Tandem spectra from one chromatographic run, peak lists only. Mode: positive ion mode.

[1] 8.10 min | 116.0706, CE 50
mz_array: [70.0651, 116.0706]
intensity_array: [100, 23]

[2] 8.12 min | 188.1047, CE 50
mz_array: [70.0651, 71.0683]
intensity_array: [100, 86]

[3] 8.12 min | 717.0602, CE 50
mz_array: [75.4947, 101.7737, 214.5418, 228.4177, 353.6814, 480.4596, 592.6576]
intensity_array: [7, 8, 8, 100, 7, 8, 8]

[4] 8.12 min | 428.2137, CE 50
mz_array: [70.0652, 86.0963, 205.8278, 341.4185]
intensity_array: [100, 21, 16, 17]

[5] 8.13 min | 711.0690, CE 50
mz_array: [91.4216, 97.7159, 110.5610, 228.3958, 228.4276, 287.9644, 517.2795]
intensity_array: [11, 13, 12, 26, 100, 12, 14]

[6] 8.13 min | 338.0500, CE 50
mz_array: [84.0806, 98.0601, 150.0146, 228.4120]
intensity_array: [23, 16, 12, 100]

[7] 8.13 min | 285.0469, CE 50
mz_array: [84.0807, 87.0441, 126.0556, 140.1436, 263.9189]
intensity_array: [70, 71, 72, 100, 42]

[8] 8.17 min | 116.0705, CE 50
mz_array: [70.0651, 116.0706]
intensity_array: [100, 23]

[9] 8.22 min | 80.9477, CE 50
mz_array: [46.1500, 47.6985, 72.2586, 80.9478]
intensity_array: [1, 1, 1, 100]

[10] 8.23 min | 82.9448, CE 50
mz_array: [40.6732, 44.8369, 45.3946, 49.6689, 63.7063, 82.9448]
intensity_array: [2, 2, 2, 2, 2, 100]

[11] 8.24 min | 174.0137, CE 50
mz_array: [40.2280, 67.3528, 138.5157, 150.4227, 166.6020, 174.0137]
intensity_array: [12, 14, 12, 12, 13, 100]

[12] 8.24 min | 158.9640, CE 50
mz_array: [90.9766]
intensity_array: [100]

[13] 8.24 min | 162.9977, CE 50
mz_array: [62.9817, 80.0419, 80.9901, 162.9979]
intensity_array: [100, 9, 7, 17]

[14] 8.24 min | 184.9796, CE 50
mz_array: [57.0027, 62.9816, 78.1084, 184.9796]
intensity_array: [21, 91, 21, 100]

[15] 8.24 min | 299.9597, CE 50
mz_array: [80.9479, 120.0036, 174.0140, 195.9951]
intensity_array: [67, 11, 100, 13]

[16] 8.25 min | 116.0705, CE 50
mz_array: [70.0651, 116.0706]
intensity_array: [100, 23]

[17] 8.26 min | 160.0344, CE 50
mz_array: [87.1079, 90.9766, 91.9800, 160.0346]
intensity_array: [4, 5, 9, 100]

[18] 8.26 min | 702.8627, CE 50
mz_array: [90.9766, 158.9641, 226.9515]
intensity_array: [100, 48, 90]

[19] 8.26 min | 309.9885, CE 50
mz_array: [90.9769, 174.0137, 195.9949, 228.4247]
intensity_array: [4, 100, 24, 32]

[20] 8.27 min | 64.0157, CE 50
mz_array: [51.2013, 55.7527, 64.0156]
intensity_array: [56, 54, 100]

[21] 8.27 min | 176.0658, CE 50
mz_array: [82.0182, 149.1386, 150.9044, 176.0660]
intensity_array: [14, 12, 13, 100]

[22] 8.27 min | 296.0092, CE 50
mz_array: [160.0344, 228.4301, 284.0388]
intensity_array: [100, 8, 3]

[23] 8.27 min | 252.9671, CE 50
mz_array: [67.1299, 136.0758, 145.0844, 184.9797, 228.4279]
intensity_array: [6, 7, 6, 100, 22]

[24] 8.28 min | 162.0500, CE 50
mz_array: [59.4180, 72.6852, 77.9830, 143.0475, 162.0511]
intensity_array: [17, 18, 17, 19, 100]

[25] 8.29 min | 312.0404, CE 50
mz_array: [56.6028, 152.9277, 176.0658, 228.4064, 228.4384]
intensity_array: [6, 7, 100, 66, 24]

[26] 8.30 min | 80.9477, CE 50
mz_array: [45.0468, 53.3612, 74.6370, 80.9478]
intensity_array: [1, 1, 1, 100]

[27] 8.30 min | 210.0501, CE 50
mz_array: [58.8356, 70.9291, 163.1366, 210.0506]
intensity_array: [22, 21, 23, 100]

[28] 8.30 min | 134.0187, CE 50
mz_array: [61.9878, 71.9421, 75.0467, 134.0194]
intensity_array: [29, 34, 39, 100]

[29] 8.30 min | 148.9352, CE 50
mz_array: [44.3305, 64.8746, 80.9478, 83.7240]
intensity_array: [9, 9, 100, 9]

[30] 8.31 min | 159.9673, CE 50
mz_array: [58.0649, 65.0545, 66.0191, 90.9766, 91.9802]
intensity_array: [28, 37, 33, 100, 66]

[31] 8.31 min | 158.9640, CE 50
mz_array: [90.9766]
intensity_array: [100]

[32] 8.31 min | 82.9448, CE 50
mz_array: [42.0338, 52.0360, 82.9449]
intensity_array: [3, 3, 100]

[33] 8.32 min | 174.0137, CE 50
mz_array: [43.4015, 62.8036, 73.7538, 91.4764, 151.3067, 174.0146]
intensity_array: [79, 82, 72, 73, 73, 100]

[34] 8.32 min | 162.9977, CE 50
mz_array: [46.2521, 56.2366, 62.9817, 63.5869, 66.0752, 94.6633]
intensity_array: [43, 41, 100, 36, 42, 47]

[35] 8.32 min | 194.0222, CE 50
mz_array: [102.9193, 105.0701, 148.1128, 194.0228]
intensity_array: [23, 30, 30, 100]

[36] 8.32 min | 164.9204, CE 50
mz_array: [60.9250, 89.9859, 95.0492, 119.0496, 123.0442, 143.0588, 164.9208]
intensity_array: [23, 24, 64, 47, 47, 25, 100]

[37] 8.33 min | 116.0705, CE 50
mz_array: [70.0651, 116.0706]
intensity_array: [100, 22]

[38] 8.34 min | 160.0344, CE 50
mz_array: [46.0101, 53.0742, 71.9434, 160.0341]
intensity_array: [7, 8, 7, 100]

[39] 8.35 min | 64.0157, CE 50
mz_array: [42.3211, 64.0158]
intensity_array: [63, 100]

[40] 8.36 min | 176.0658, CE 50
mz_array: [43.2822, 44.0004, 86.7657, 93.1325, 171.1220, 176.0658]
intensity_array: [35, 35, 41, 34, 37, 100]

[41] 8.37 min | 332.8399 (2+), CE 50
mz_array: [80.9478, 91.0542, 92.0579, 140.1438, 151.6219, 228.4271, 231.6564, 240.2676, 318.4373, 502.0186]
intensity_array: [100, 100, 9, 7, 6, 33, 7, 33, 7, 8]

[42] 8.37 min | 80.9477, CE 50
mz_array: [80.9477]
intensity_array: [100]

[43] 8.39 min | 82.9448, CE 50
mz_array: [40.9597, 42.0337, 55.9768, 82.9448]
intensity_array: [1, 2, 1, 100]

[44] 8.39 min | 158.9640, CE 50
mz_array: [50.1679, 60.8166, 75.8194, 90.9765]
intensity_array: [5, 3, 4, 100]

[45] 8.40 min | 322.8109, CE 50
mz_array: [51.8477, 52.1945, 80.9478, 94.8873, 143.5647, 228.4115, 228.5699]
intensity_array: [10, 8, 100, 7, 6, 91, 8]

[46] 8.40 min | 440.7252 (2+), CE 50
mz_array: [103.3847, 138.9063, 196.8667, 198.8637, 228.4034, 228.4342, 245.1146, 342.2303, 481.2670, 803.6960]
intensity_array: [33, 59, 57, 38, 100, 91, 89, 38, 43, 33]

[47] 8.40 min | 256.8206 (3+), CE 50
mz_array: [80.9478, 82.9448, 98.0601, 98.0964, 138.9072, 228.4030, 228.4357]
intensity_array: [100, 31, 7, 16, 4, 12, 9]

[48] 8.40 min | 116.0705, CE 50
mz_array: [70.0651, 116.0706]
intensity_array: [100, 25]

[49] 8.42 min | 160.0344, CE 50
mz_array: [78.2072, 81.6512, 91.6857, 114.1282, 160.0346]
intensity_array: [14, 15, 12, 16, 100]

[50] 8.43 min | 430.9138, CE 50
mz_array: [80.9477, 82.9450, 90.9765, 138.9068, 158.9652, 196.8666, 271.7998, 313.1273]
intensity_array: [100, 16, 26, 7, 8, 5, 3, 8]

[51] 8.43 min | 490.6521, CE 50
mz_array: [80.9477, 82.9448, 90.9766, 196.8671]
intensity_array: [100, 38, 9, 9]

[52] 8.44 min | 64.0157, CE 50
mz_array: [57.9605, 62.0781, 64.0159]
intensity_array: [85, 73, 100]

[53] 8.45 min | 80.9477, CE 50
mz_array: [44.1853, 80.9478]
intensity_array: [1, 100]

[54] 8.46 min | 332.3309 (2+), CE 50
mz_array: [80.9475, 91.0541, 228.4298, 240.2687, 264.1008, 332.3311]
intensity_array: [3, 100, 4, 32, 4, 64]

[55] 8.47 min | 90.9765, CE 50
mz_array: [46.9869, 55.0265, 76.8054, 90.9767]
intensity_array: [56, 49, 50, 100]

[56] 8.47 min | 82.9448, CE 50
mz_array: [42.0338, 42.1157, 82.9448]
intensity_array: [7, 3, 100]

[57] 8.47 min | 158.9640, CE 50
mz_array: [45.6703, 86.0971, 90.9766, 113.1154]
intensity_array: [10, 10, 100, 9]

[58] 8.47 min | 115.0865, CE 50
mz_array: [70.0651, 115.0865]
intensity_array: [100, 9]

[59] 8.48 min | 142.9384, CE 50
mz_array: [72.0808, 86.0959, 123.1023, 127.4414]
intensity_array: [100, 97, 95, 88]

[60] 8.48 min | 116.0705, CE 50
mz_array: [70.0651, 116.0706]
intensity_array: [100, 21]

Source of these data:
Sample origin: Escherichia coli
MS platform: Thermo Orbitrap Exploris 240
Time: 2 h
Dose: 4x MIC
Material: culture supernatant
Strain: clinical isolate
Title: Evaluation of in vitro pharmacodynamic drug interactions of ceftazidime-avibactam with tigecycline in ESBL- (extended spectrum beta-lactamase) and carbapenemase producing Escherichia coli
